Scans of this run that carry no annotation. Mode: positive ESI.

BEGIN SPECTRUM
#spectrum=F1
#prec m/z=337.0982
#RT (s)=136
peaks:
329.1725/1.00
335.2594/0.97
154.1827/0.85
261.0822/0.82
184.9985/0.79
193.0934/0.76
266.9485/0.76
282.1298/0.76
129.1029/0.73
187.0807/0.73
179.0114/0.70
292.1607/0.70
289.8401/0.67
147.0436/0.64
239.0928/0.64
303.9904/0.64
319.1209/0.58
222.0419/0.55
268.0202/0.55
276.9421/0.55
308.7462/0.55
226.1130/0.52
253.1880/0.52
272.8980/0.52
144.9840/0.48
END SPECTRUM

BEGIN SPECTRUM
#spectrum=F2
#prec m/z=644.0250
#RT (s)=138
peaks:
552.2187/1.00
133.0835/0.94
510.2476/0.94
331.3480/0.91
357.2289/0.91
337.1064/0.83
425.9010/0.83
532.0176/0.83
361.8974/0.80
462.1190/0.80
622.0503/0.80
435.6662/0.77
455.1896/0.77
474.0805/0.77
503.4179/0.77
566.8983/0.77
617.0668/0.74
335.1813/0.71
310.0172/0.69
387.9274/0.69
394.7696/0.69
417.0934/0.69
529.4004/0.69
642.4861/0.69
418.9846/0.66
514.5180/0.66
390.0493/0.63
495.8295/0.63
END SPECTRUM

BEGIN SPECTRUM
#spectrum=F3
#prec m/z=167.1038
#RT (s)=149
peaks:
167.1039/1.00
84.9593/0.72
143.9975/0.26
102.9678/0.16
153.0098/0.10
150.1298/0.10
125.9852/0.10
161.9971/0.07
124.0909/0.06
98.9680/0.06
141.9516/0.06
142.9760/0.06
145.0027/0.06
84.0809/0.05
120.9747/0.05
143.9669/0.05
149.0454/0.05
108.9563/0.04
113.9613/0.04
END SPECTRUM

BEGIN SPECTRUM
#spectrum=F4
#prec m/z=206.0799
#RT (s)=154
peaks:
206.0789/1.00
130.0644/0.79
188.0727/0.64
160.0761/0.54
118.0655/0.21
146.0574/0.14
170.0561/0.13
161.0788/0.11
189.0646/0.09
84.9590/0.09
132.0833/0.08
184.9211/0.08
131.0666/0.06
171.0594/0.06
160.9907/0.06
142.0606/0.06
145.9315/0.06
187.0409/0.06
144.0828/0.05
153.0135/0.05
183.0005/0.05
143.9982/0.05
117.0513/0.05
130.9909/0.05
165.1063/0.05
185.0259/0.05
201.9307/0.05
160.0375/0.04
END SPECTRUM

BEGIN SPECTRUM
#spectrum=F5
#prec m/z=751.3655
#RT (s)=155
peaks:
204.0873/1.00
366.1359/0.91
138.0540/0.76
168.0623/0.43
545.2903/0.34
367.1400/0.34
126.0549/0.29
181.0959/0.25
199.1853/0.21
294.1814/0.18
186.0758/0.14
426.2348/0.14
589.8336/0.14
171.1086/0.12
227.1751/0.11
560.0824/0.11
670.3417/0.11
631.6046/0.11
630.4889/0.10
367.1993/0.10
546.2948/0.10
654.9202/0.09
679.2104/0.09
478.9834/0.09
731.9452/0.09
129.0565/0.08
632.9082/0.08
380.1461/0.08
END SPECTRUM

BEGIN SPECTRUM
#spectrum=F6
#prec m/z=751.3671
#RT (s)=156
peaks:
366.1392/1.00
204.0867/0.54
138.0548/0.51
168.0646/0.32
545.2955/0.31
367.1384/0.21
126.0540/0.14
186.0772/0.13
144.0667/0.11
199.1055/0.09
205.0909/0.09
169.0680/0.08
181.0981/0.08
426.2410/0.08
670.8453/0.08
312.1880/0.07
546.2954/0.07
216.1012/0.07
171.1141/0.06
294.1844/0.05
590.3155/0.05
751.3647/0.05
589.3162/0.04
139.0569/0.04
398.2460/0.04
END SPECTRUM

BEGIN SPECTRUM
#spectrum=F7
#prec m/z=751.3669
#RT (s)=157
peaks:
366.1394/1.00
204.0861/0.46
545.2948/0.34
138.0550/0.33
168.0658/0.28
126.0541/0.20
367.1415/0.18
186.0769/0.18
670.3400/0.13
205.0878/0.12
751.3723/0.10
169.0719/0.07
546.2952/0.07
171.1121/0.07
670.8447/0.07
294.1798/0.07
569.2251/0.05
181.0938/0.05
199.1113/0.05
368.1588/0.05
140.0695/0.05
589.3173/0.05
139.0601/0.04
284.1916/0.04
589.8022/0.04
144.0673/0.04
458.2405/0.04
187.1460/0.04
END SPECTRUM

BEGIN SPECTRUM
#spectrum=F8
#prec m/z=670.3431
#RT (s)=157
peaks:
204.0843/1.00
126.0551/0.63
138.0525/0.62
545.2968/0.39
168.0653/0.20
294.1766/0.19
312.1747/0.19
186.0808/0.16
463.2468/0.16
199.1050/0.14
127.0607/0.12
181.1002/0.12
427.2221/0.12
227.1759/0.11
144.0655/0.10
187.1399/0.10
311.8877/0.10
366.1303/0.10
594.2150/0.10
217.0758/0.09
407.1680/0.09
528.5721/0.09
502.5249/0.09
544.9092/0.09
509.0129/0.09
546.2936/0.09
595.1786/0.08
448.2890/0.08
END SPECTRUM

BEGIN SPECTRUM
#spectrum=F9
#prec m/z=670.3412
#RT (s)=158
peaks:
204.0847/1.00
545.2935/0.20
138.0533/0.18
186.0726/0.16
126.0578/0.12
168.0627/0.09
144.0689/0.09
171.1116/0.09
205.0818/0.08
84.0397/0.07
546.2853/0.07
366.1365/0.07
457.9759/0.06
527.2809/0.06
216.0997/0.06
199.0999/0.05
187.0747/0.05
423.3488/0.05
487.7983/0.05
505.1092/0.05
592.1385/0.05
351.9282/0.04
539.3400/0.04
144.0136/0.04
284.9041/0.04
491.4990/0.04
512.1946/0.04
612.0423/0.04
END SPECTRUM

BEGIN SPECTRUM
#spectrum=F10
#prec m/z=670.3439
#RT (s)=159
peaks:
204.0848/1.00
546.3064/0.26
126.0564/0.22
127.0606/0.12
432.2561/0.12
138.0531/0.12
168.0583/0.12
535.2010/0.12
580.4265/0.12
344.1674/0.11
419.0728/0.11
545.2954/0.11
579.1114/0.11
353.1372/0.10
622.0320/0.10
173.0899/0.10
226.1280/0.10
509.1381/0.10
526.8899/0.10
512.4233/0.10
171.1088/0.09
626.8237/0.09
155.0664/0.08
217.0910/0.08
592.2649/0.08
663.2581/0.08
234.1106/0.08
476.0228/0.08
END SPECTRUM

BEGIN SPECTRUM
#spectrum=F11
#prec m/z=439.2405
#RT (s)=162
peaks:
147.0439/1.00
204.1030/0.45
292.2049/0.44
293.2053/0.20
148.0491/0.20
274.1941/0.15
275.1733/0.15
204.1298/0.13
291.0645/0.13
86.1003/0.12
206.1092/0.12
244.0714/0.12
384.0473/0.11
292.1727/0.11
235.1452/0.09
219.0862/0.09
250.1644/0.09
276.1872/0.09
370.8978/0.09
117.9965/0.08
201.0820/0.08
349.0054/0.08
344.8699/0.08
410.1639/0.08
146.0554/0.08
326.1065/0.08
421.2354/0.08
291.1391/0.08
END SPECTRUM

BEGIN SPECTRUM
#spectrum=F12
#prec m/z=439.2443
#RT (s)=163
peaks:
147.0443/1.00
204.1030/0.60
292.2077/0.55
439.2432/0.55
276.1862/0.16
275.1698/0.14
437.1845/0.14
149.0494/0.14
291.0674/0.14
274.1936/0.13
293.2086/0.13
155.1158/0.12
428.2075/0.12
163.0667/0.12
324.0999/0.12
357.0157/0.11
368.1013/0.11
99.9905/0.11
287.2857/0.11
210.0674/0.11
253.2229/0.11
123.0820/0.10
236.0153/0.10
348.9664/0.10
157.1056/0.10
226.0510/0.10
393.9621/0.10
98.9765/0.09
END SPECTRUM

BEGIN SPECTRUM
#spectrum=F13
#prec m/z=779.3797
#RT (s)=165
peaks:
366.1423/1.00
138.0555/0.57
204.0871/0.51
168.0626/0.39
142.1241/0.26
186.0761/0.19
367.1415/0.18
545.2922/0.18
139.0548/0.18
205.0876/0.14
181.1044/0.12
698.8560/0.12
590.6364/0.12
698.3469/0.10
464.0567/0.09
599.1235/0.09
145.0708/0.09
209.0686/0.09
283.2014/0.09
143.1144/0.08
579.1165/0.08
634.1898/0.08
294.1858/0.08
779.3792/0.08
438.9474/0.08
562.4360/0.08
595.3298/0.08
595.7152/0.08
END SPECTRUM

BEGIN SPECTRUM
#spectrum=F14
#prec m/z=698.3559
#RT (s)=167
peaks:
204.0866/1.00
545.2886/0.34
168.0688/0.22
142.1217/0.20
186.0735/0.18
187.0810/0.16
205.0904/0.15
138.0554/0.15
426.2368/0.13
577.1199/0.13
594.4116/0.12
181.1079/0.11
331.0374/0.11
401.9380/0.11
620.6075/0.11
80.9476/0.11
581.0200/0.11
198.0236/0.10
586.2684/0.10
660.4031/0.10
557.0526/0.10
573.2579/0.10
520.1514/0.10
312.1964/0.09
584.1738/0.09
177.0487/0.09
396.9719/0.09
617.8323/0.09
END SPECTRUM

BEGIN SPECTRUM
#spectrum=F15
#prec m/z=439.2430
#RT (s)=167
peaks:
147.0443/1.00
204.1012/0.65
292.2031/0.59
439.2444/0.36
275.1752/0.33
148.0479/0.21
293.2033/0.11
279.0866/0.07
218.1199/0.07
367.1723/0.07
259.0763/0.07
274.1907/0.06
364.9726/0.06
141.9439/0.06
246.0099/0.06
385.3883/0.06
413.9210/0.06
204.0462/0.06
205.0951/0.06
313.2082/0.06
279.1284/0.05
393.8434/0.05
118.0845/0.05
129.1344/0.05
412.0082/0.05
422.9416/0.05
129.0179/0.05
235.0090/0.05
END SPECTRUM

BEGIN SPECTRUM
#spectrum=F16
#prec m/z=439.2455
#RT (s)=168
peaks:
147.0427/1.00
204.1000/0.67
439.2426/0.60
292.2021/0.51
119.0466/0.23
275.1777/0.16
221.1272/0.15
370.8108/0.15
166.0004/0.13
205.0940/0.11
136.0743/0.11
221.0868/0.11
375.0940/0.10
187.1117/0.10
293.2072/0.10
162.9780/0.09
385.9847/0.09
241.9780/0.09
229.0536/0.09
316.7621/0.09
347.1389/0.09
146.0253/0.08
262.8871/0.08
400.0690/0.08
423.1294/0.08
117.0692/0.08
131.0489/0.08
179.0040/0.08
END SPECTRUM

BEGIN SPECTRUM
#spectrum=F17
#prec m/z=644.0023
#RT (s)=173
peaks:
644.0106/1.00
407.2276/0.12
202.0707/0.11
418.9380/0.10
390.7190/0.10
614.2001/0.10
377.3700/0.09
517.0423/0.09
544.6884/0.09
261.0723/0.08
388.9628/0.08
204.0677/0.08
346.7332/0.08
402.9980/0.08
414.0268/0.08
434.5027/0.08
352.1230/0.07
457.3083/0.07
463.1122/0.07
641.7516/0.07
642.1879/0.07
162.1065/0.07
215.0304/0.07
226.0435/0.07
484.4521/0.07
555.8455/0.07
319.0938/0.07
547.3341/0.07
END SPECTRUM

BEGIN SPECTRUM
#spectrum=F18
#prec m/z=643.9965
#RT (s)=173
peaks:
471.2110/1.00
541.4607/0.91
499.8562/0.77
539.1439/0.77
344.1086/0.75
641.0259/0.73
344.8567/0.70
641.8750/0.70
270.9466/0.66
520.1396/0.66
641.3491/0.66
167.0343/0.64
365.1502/0.64
415.0391/0.64
470.5319/0.64
630.1703/0.64
223.1107/0.61
469.0583/0.61
553.1082/0.61
491.2910/0.59
496.8566/0.59
606.1688/0.59
509.8985/0.57
530.9820/0.57
582.2285/0.57
641.2964/0.57
143.1316/0.55
207.9788/0.55
END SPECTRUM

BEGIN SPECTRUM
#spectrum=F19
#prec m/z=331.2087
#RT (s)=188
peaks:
331.2107/1.00
149.0615/0.19
245.1824/0.10
83.0189/0.09
283.0862/0.08
149.0146/0.08
210.2069/0.07
84.0845/0.06
129.1532/0.06
290.9648/0.06
238.0331/0.06
263.0776/0.06
271.1989/0.06
312.0470/0.06
167.0848/0.05
263.9965/0.05
239.1300/0.05
242.0858/0.05
257.0917/0.05
329.1902/0.05
238.1320/0.05
255.1283/0.05
262.9897/0.05
281.0450/0.05
305.1031/0.05
267.0027/0.05
276.9901/0.04
315.6622/0.04
END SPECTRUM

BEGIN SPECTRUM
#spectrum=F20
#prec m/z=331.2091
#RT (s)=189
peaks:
331.2096/1.00
329.1914/0.11
149.0594/0.05
243.9151/0.04
250.9647/0.03
315.7925/0.03
168.9814/0.03
275.9838/0.03
160.1080/0.03
193.0823/0.03
209.1022/0.03
229.9231/0.03
285.8786/0.02
287.1485/0.02
213.2392/0.02
307.0641/0.02
143.0027/0.02
183.9176/0.02
267.1115/0.02
296.1554/0.02
140.0376/0.02
180.0154/0.02
112.9929/0.02
246.8992/0.02
289.8452/0.02
112.1197/0.02
257.9901/0.02
310.0960/0.02
END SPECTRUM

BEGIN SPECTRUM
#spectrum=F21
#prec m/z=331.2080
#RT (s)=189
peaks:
331.2069/1.00
149.0564/0.11
329.1939/0.09
160.1357/0.04
160.9252/0.04
272.1416/0.04
270.9283/0.04
286.1147/0.04
111.1172/0.03
144.1102/0.03
295.8884/0.03
158.9935/0.03
265.0110/0.03
273.1295/0.03
286.0856/0.03
107.0461/0.03
145.0978/0.03
289.9893/0.03
257.0097/0.03
314.0913/0.03
137.0949/0.03
253.0860/0.02
320.0033/0.02
266.0181/0.02
287.9154/0.02
139.1107/0.02
230.9951/0.02
271.0922/0.02
END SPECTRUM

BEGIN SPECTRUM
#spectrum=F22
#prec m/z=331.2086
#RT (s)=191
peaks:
331.2104/1.00
329.1960/0.16
149.0135/0.08
149.0571/0.06
157.0141/0.05
110.9755/0.04
140.9984/0.04
184.0778/0.04
210.9519/0.04
246.9106/0.04
168.9804/0.04
152.0199/0.04
179.1108/0.04
196.9440/0.04
268.8922/0.04
178.1388/0.04
215.9772/0.04
216.1396/0.04
322.0882/0.04
158.9314/0.03
213.0852/0.03
253.0929/0.03
224.0959/0.03
END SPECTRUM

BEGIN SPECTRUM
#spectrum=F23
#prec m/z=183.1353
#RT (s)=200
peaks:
183.1358/1.00
131.9727/0.17
178.9974/0.13
113.9661/0.09
97.9702/0.08
129.0233/0.08
141.9592/0.08
142.9156/0.08
177.9778/0.08
159.0456/0.07
161.1007/0.07
156.1353/0.07
177.0247/0.07
111.0773/0.06
159.0821/0.06
120.9503/0.06
155.0465/0.06
165.0734/0.06
116.9896/0.05
102.9509/0.05
115.9905/0.05
END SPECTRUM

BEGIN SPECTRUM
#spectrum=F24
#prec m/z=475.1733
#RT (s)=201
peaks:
299.1379/1.00
475.1678/0.37
300.1411/0.20
164.9224/0.12
215.1815/0.11
259.1154/0.11
397.6522/0.11
243.9464/0.11
171.0862/0.11
271.1458/0.11
359.0150/0.10
381.1098/0.10
418.3485/0.09
400.9630/0.09
412.4522/0.09
198.1105/0.09
459.6512/0.09
140.0603/0.08
426.2914/0.08
447.2437/0.08
197.1067/0.08
335.0417/0.08
424.0118/0.08
473.2611/0.08
323.1771/0.08
402.9369/0.08
147.0486/0.07
247.0636/0.07
END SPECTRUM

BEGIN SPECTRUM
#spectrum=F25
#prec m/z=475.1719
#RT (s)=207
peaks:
299.1383/1.00
301.1559/0.11
397.9987/0.11
383.8909/0.11
406.9093/0.11
345.1292/0.10
451.1960/0.10
303.0377/0.10
245.9109/0.10
298.8886/0.10
275.7568/0.09
275.0928/0.09
353.1924/0.09
398.9830/0.09
453.9940/0.09
182.0837/0.08
380.1364/0.08
461.9259/0.08
436.5030/0.08
445.3701/0.08
232.9619/0.07
309.2506/0.07
472.1769/0.07
154.0160/0.07
300.9626/0.07
422.5062/0.07
183.0078/0.07
349.9258/0.07
END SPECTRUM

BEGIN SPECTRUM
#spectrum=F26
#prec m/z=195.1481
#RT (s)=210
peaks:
195.1472/1.00
135.0419/0.63
174.0581/0.23
183.0392/0.21
125.0713/0.19
98.0200/0.19
170.9706/0.15
139.0543/0.14
107.0508/0.14
177.0764/0.14
119.0872/0.13
150.0714/0.13
171.0086/0.13
136.0469/0.12
149.1288/0.12
179.1047/0.11
99.9904/0.11
136.9780/0.09
189.0065/0.09
150.9436/0.08
END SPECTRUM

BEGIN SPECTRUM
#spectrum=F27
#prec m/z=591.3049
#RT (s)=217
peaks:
343.1645/1.00
345.1740/0.15
430.4721/0.12
263.1474/0.12
589.7848/0.11
293.1403/0.11
304.9794/0.10
589.2929/0.10
466.2343/0.10
190.0734/0.09
467.2411/0.09
587.5813/0.09
213.0445/0.09
493.1294/0.08
194.0835/0.08
432.8841/0.08
366.9653/0.08
265.1429/0.08
483.3601/0.08
136.0824/0.07
360.1985/0.07
450.1870/0.07
457.5141/0.07
435.0664/0.07
503.5215/0.07
223.0417/0.07
231.0468/0.07
413.9750/0.07
END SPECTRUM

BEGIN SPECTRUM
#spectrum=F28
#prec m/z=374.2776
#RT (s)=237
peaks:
355.2624/1.00
356.2725/0.28
205.1182/0.16
247.1700/0.14
358.0067/0.14
161.1357/0.11
147.1167/0.10
213.1617/0.09
247.1249/0.09
143.0897/0.09
145.1040/0.09
119.0840/0.09
220.2188/0.08
372.1754/0.08
157.1004/0.08
282.2055/0.08
320.1598/0.07
329.9405/0.07
300.9564/0.07
341.0190/0.07
190.9857/0.07
196.0279/0.07
209.1414/0.07
235.1761/0.07
253.1930/0.07
287.9381/0.07
99.0414/0.06
320.2585/0.06
END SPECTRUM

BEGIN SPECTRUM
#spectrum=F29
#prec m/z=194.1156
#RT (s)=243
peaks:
194.1173/1.00
135.0439/0.36
99.9872/0.07
170.9811/0.07
183.1013/0.07
END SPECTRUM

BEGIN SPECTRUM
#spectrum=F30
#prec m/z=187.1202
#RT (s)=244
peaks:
187.1206/1.00
81.0350/0.11
117.9400/0.11
175.0635/0.11
181.1226/0.09
98.9886/0.08
123.9453/0.08
102.8735/0.08
163.0161/0.08
76.9295/0.07
120.9847/0.07
149.0108/0.07
115.0960/0.07
137.9840/0.07
164.1178/0.06
176.9423/0.06
165.0558/0.06
181.9488/0.06
168.9947/0.06
162.0099/0.05
177.0094/0.05
END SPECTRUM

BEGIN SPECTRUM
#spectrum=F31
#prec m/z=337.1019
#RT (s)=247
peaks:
337.1063/1.00
85.0287/0.12
327.1550/0.11
331.2168/0.07
260.1297/0.06
229.9515/0.06
241.0439/0.05
289.1740/0.05
300.0963/0.05
310.9974/0.05
221.1238/0.05
229.0775/0.05
335.0916/0.05
185.0503/0.05
238.1586/0.05
167.0538/0.04
242.8891/0.04
315.1582/0.04
335.2169/0.04
288.1205/0.03
END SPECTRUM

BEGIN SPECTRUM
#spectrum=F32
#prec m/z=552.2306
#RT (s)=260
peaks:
529.2159/1.00
530.2263/0.35
431.2517/0.33
511.2041/0.32
413.2341/0.31
493.1919/0.23
414.2403/0.16
531.2285/0.14
396.2310/0.14
335.0354/0.13
432.2472/0.12
411.2585/0.10
436.2914/0.10
201.0135/0.09
492.1700/0.08
395.2185/0.08
413.9900/0.08
512.1910/0.08
215.1759/0.07
201.1633/0.07
418.8281/0.07
115.9608/0.07
323.1845/0.07
408.0045/0.07
299.0831/0.07
398.6613/0.07
137.0351/0.07
190.1819/0.06
END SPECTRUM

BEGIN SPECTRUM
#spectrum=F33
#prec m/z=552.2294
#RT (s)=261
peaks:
529.2178/1.00
511.2003/0.45
413.2353/0.33
431.2411/0.22
493.1949/0.19
530.2163/0.18
395.2290/0.16
512.2074/0.12
154.9318/0.08
110.1053/0.07
449.2492/0.07
531.2158/0.07
494.1919/0.06
106.0552/0.06
190.9612/0.06
269.1037/0.06
529.1346/0.06
170.0413/0.05
243.9608/0.05
292.0642/0.05
432.2728/0.05
495.2054/0.05
411.2190/0.05
164.1643/0.05
289.8703/0.05
435.8358/0.05
396.2332/0.04
532.1108/0.04
END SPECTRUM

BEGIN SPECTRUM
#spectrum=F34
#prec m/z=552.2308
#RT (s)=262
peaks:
529.2150/1.00
530.2153/0.41
413.2343/0.38
431.2458/0.27
511.2103/0.27
493.1989/0.23
395.2283/0.18
432.2532/0.10
414.2419/0.09
531.2062/0.08
552.2333/0.08
449.2597/0.08
149.1317/0.08
201.1710/0.08
349.0717/0.07
396.2258/0.07
237.0812/0.06
356.9702/0.06
135.1163/0.06
161.0040/0.06
252.0926/0.05
255.0906/0.05
550.2451/0.05
269.1063/0.05
360.7771/0.05
493.5334/0.04
289.1339/0.04
445.1901/0.04
END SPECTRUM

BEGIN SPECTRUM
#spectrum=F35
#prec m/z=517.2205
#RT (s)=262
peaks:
142.9380/1.00
517.2225/0.64
358.2828/0.15
515.2144/0.12
474.8814/0.12
498.3396/0.11
144.1013/0.11
302.8638/0.10
123.0443/0.10
265.1149/0.09
269.1931/0.09
302.0714/0.09
356.9640/0.09
493.0161/0.09
395.0959/0.09
406.9982/0.09
410.4987/0.09
485.5760/0.09
194.1229/0.09
175.0975/0.08
464.0805/0.08
172.1140/0.08
193.1006/0.08
393.1151/0.08
419.3617/0.08
471.1792/0.08
345.1841/0.07
497.0814/0.07
END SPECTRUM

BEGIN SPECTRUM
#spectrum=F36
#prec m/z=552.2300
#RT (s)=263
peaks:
529.2148/1.00
413.2349/0.47
511.2087/0.34
530.2194/0.28
493.1955/0.23
414.2413/0.18
395.2261/0.17
431.2454/0.12
269.1051/0.07
531.2028/0.07
349.1744/0.06
513.2068/0.06
229.1960/0.06
531.2403/0.05
449.2517/0.05
105.0678/0.04
161.1308/0.04
155.1037/0.04
432.2534/0.04
255.0906/0.04
149.1352/0.04
396.2362/0.04
512.2171/0.04
END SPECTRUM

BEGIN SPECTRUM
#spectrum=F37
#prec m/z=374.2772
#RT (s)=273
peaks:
355.2638/1.00
356.2673/0.29
239.1800/0.09
245.1532/0.08
254.2018/0.07
374.2760/0.07
145.1005/0.07
213.1633/0.06
337.2523/0.06
159.1162/0.06
199.1490/0.05
171.1163/0.04
185.1304/0.04
227.1782/0.04
END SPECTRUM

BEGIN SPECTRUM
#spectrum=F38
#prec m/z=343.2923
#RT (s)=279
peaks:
240.2329/1.00
172.0340/0.08
223.1683/0.08
314.2205/0.08
301.1031/0.07
331.2128/0.07
241.2333/0.07
337.0294/0.07
334.1770/0.07
313.3768/0.07
144.0998/0.06
325.2567/0.06
270.9576/0.06
164.0789/0.06
323.6883/0.06
325.2063/0.06
231.0946/0.05
285.9189/0.05
287.0025/0.05
205.1243/0.05
131.9281/0.05
307.2594/0.05
275.0161/0.05
326.1165/0.05
END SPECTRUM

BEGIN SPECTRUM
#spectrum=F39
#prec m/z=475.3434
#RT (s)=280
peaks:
475.3401/1.00
316.3915/0.13
246.1488/0.12
216.9080/0.11
473.4509/0.11
204.0781/0.11
422.7122/0.10
359.9156/0.10
195.1245/0.09
313.1201/0.09
430.1386/0.09
473.2291/0.09
99.9904/0.09
394.1823/0.09
209.1058/0.08
353.2448/0.08
458.2514/0.08
287.1061/0.07
356.2645/0.07
86.0979/0.07
136.1167/0.07
178.0120/0.07
201.0728/0.07
435.7301/0.07
259.0123/0.07
305.8680/0.07
272.8590/0.06
473.3437/0.06
END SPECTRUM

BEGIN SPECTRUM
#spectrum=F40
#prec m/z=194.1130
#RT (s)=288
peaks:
194.1160/1.00
135.0448/0.17
154.9412/0.09
155.9769/0.08
153.0258/0.08
149.0783/0.08
136.0857/0.07
129.9482/0.06
119.0597/0.06
137.1236/0.05
149.0115/0.05
90.9735/0.04
END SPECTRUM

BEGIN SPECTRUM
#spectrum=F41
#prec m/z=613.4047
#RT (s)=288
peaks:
383.3314/1.00
365.3174/0.39
401.3405/0.33
255.2102/0.23
177.1658/0.19
384.3346/0.17
127.1116/0.14
215.1754/0.13
595.3762/0.13
560.3699/0.12
366.3316/0.11
201.1631/0.10
163.1476/0.10
524.2626/0.09
160.7990/0.09
383.2667/0.09
402.3521/0.09
516.9912/0.09
273.2172/0.08
577.3663/0.08
611.3032/0.08
566.9666/0.08
578.3652/0.07
277.1343/0.07
511.1932/0.07
255.1863/0.07
495.9418/0.07
328.2074/0.06
END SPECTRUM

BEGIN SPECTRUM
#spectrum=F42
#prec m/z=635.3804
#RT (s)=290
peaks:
635.3799/1.00
459.3427/0.56
460.3512/0.25
547.6072/0.09
290.1621/0.09
535.1886/0.09
459.3015/0.08
399.1342/0.08
461.9498/0.08
520.1169/0.08
550.9322/0.08
561.0946/0.08
614.0505/0.08
372.8051/0.07
382.1845/0.07
443.0475/0.07
538.3732/0.07
174.9686/0.07
195.2202/0.07
543.2793/0.07
549.5276/0.07
256.9176/0.06
506.0875/0.06
84.0818/0.06
114.0970/0.06
178.0153/0.06
323.0532/0.06
368.0191/0.06
END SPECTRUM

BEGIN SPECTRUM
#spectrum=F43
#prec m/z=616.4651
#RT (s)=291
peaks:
245.9415/1.00
413.9845/0.97
117.0876/0.89
477.9862/0.83
616.4709/0.83
291.9457/0.80
269.9356/0.79
393.9786/0.78
558.0156/0.76
401.3428/0.72
559.3691/0.71
204.9838/0.62
284.2426/0.61
331.9512/0.57
365.3188/0.57
287.9387/0.55
401.3091/0.55
384.3347/0.53
337.2114/0.50
383.3365/0.50
403.3513/0.50
475.9770/0.50
455.9864/0.49
289.9397/0.45
350.9573/0.45
538.1180/0.45
550.0422/0.45
187.9511/0.43
END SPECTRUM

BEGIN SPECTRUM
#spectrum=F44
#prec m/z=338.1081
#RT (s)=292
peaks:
302.1322/1.00
231.1313/0.86
305.8135/0.76
312.8314/0.76
335.7178/0.68
330.7636/0.65
210.1098/0.62
242.9265/0.62
273.0286/0.59
304.9968/0.57
189.1212/0.54
235.0110/0.54
312.9108/0.54
85.0245/0.46
317.1110/0.46
END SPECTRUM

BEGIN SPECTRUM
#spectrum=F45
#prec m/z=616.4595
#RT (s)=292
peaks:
289.9432/1.00
175.1346/0.79
616.4576/0.57
540.0012/0.53
212.9159/0.49
479.1917/0.42
246.9201/0.40
413.9815/0.40
247.9368/0.38
383.3260/0.37
512.2070/0.34
537.0833/0.34
503.7675/0.33
365.3218/0.32
384.3343/0.31
435.1905/0.31
117.0889/0.30
291.9307/0.30
245.9429/0.28
290.9253/0.28
397.2413/0.27
494.1922/0.27
517.0815/0.27
559.3663/0.27
178.8875/0.27
228.0903/0.27
590.9067/0.27
264.9289/0.26
END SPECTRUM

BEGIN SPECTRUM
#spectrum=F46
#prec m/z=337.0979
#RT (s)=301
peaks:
335.2266/1.00
329.1599/0.81
259.0504/0.78
290.9584/0.71
226.9187/0.68
317.2146/0.68
335.1358/0.66
240.9474/0.63
113.9648/0.61
171.0803/0.61
320.6782/0.61
186.0479/0.59
234.8987/0.59
293.1185/0.54
295.1406/0.51
189.1537/0.49
263.1282/0.49
292.9280/0.49
156.0012/0.44
231.8490/0.44
265.2687/0.44
270.0269/0.44
220.0179/0.41
223.0941/0.41
END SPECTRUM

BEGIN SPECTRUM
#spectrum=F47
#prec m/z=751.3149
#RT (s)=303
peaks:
437.1948/1.00
438.1926/0.29
228.9377/0.11
439.2059/0.10
733.4547/0.10
209.2395/0.09
308.1529/0.09
680.5267/0.09
477.1835/0.08
608.9688/0.08
573.2866/0.08
337.1057/0.08
393.3951/0.08
279.1693/0.07
290.1357/0.07
437.1301/0.07
493.0874/0.07
702.9803/0.07
188.9251/0.06
229.9564/0.06
395.9709/0.06
573.2564/0.06
261.0830/0.06
287.1366/0.06
259.8988/0.06
299.1344/0.06
539.9707/0.06
544.7948/0.06
END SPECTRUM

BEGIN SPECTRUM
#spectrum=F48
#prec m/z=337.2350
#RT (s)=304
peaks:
337.2390/1.00
151.0783/0.30
172.9005/0.29
284.0834/0.28
210.9371/0.27
138.9907/0.22
275.8956/0.21
146.9971/0.20
320.9815/0.19
294.8094/0.16
END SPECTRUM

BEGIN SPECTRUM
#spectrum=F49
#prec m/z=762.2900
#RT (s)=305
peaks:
475.1701/1.00
299.1385/0.64
476.1777/0.22
300.1422/0.20
241.1335/0.17
477.1839/0.13
242.1353/0.07
762.2960/0.06
457.1595/0.06
478.1774/0.06
586.2806/0.05
212.1329/0.05
481.4536/0.05
476.0746/0.05
584.2466/0.04
553.9077/0.04
END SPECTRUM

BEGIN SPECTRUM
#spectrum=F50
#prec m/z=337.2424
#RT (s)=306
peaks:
337.2375/1.00
95.0837/0.48
331.2085/0.45
302.7920/0.39
293.2244/0.35
314.0238/0.35
306.0294/0.34
123.0362/0.32
316.0266/0.32
173.1283/0.30
241.0410/0.29
317.1704/0.27
263.9136/0.26
335.1927/0.26
272.9692/0.24
335.1054/0.24
86.0906/0.23
148.9441/0.22
335.2235/0.22
335.2560/0.22
END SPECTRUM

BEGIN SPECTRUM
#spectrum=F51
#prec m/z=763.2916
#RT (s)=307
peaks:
475.1751/1.00
299.1398/0.87
241.1343/0.34
476.1700/0.32
300.1440/0.16
761.2944/0.12
477.1715/0.11
240.1270/0.06
475.1156/0.06
226.1009/0.06
474.2164/0.06
232.1228/0.05
511.7818/0.05
585.2677/0.05
239.1170/0.05
316.0409/0.04
742.0693/0.04
243.7784/0.04
268.9150/0.04
474.9145/0.04
641.2164/0.04
211.1220/0.04
299.0063/0.04
457.1050/0.04
643.1669/0.04
694.8363/0.04
END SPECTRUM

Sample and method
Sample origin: Homo sapiens
Acquired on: impact
Clinical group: healthy
Material: feces
Extract: ethanol-water (9:1)
Method: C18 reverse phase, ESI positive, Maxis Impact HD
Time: day 0
Study: Malawi Legume Study
